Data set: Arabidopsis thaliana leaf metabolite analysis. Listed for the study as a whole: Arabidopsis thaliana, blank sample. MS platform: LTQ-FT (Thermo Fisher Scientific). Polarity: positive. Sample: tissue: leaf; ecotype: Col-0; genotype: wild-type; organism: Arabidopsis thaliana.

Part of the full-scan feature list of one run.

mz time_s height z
309.004 5 1.0e4 -
811.391 7 9.8e3 -
609.312 7 6.6e3 -
1123.626 14 6.3e3 -
680.348 17 7.4e3 -
609.337 17 3.7e3 -
1121.173 19 1.4e4 -
953.417 19 1.1e4 -
1185.645 19 1.1e4 -
1119.730 19 1.0e4 -
267.951 20 2.8e4 -
265.954 21 2.3e4 -
1118.726 21 8.9e3 -
311.996 22 2.5e4 -
570.827 22 1.1e4 -
309.993 24 6.9e3 -
609.239 24 4.5e3 -
830.894 26 1.4e4 -
810.966 26 8.8e3 -
810.469 26 5.4e3 -
267.951 28 2.5e4 -
626.345 28 9.3e3 -
810.363 28 7.1e3 -
265.954 30 2.4e4 -
1121.673 33 9.7e3 -
1103.651 33 8.0e3 -
267.951 35 2.5e4 -
553.931 35 1.7e4 -
269.948 35 9.3e3 -
819.416 35 8.7e3 -
309.993 35 6.5e3 -
235.180 36 9.6e3 -
267.951 37 2.2e4 -
267.951 40 1.3e4 -
570.828 40 1.1e4 -
1186.652 40 8.9e3 -
311.996 43 2.7e4 -
1139.599 43 5.5e3 -
1103.654 43 4.6e3 -
1255.512 46 8.1e3 -
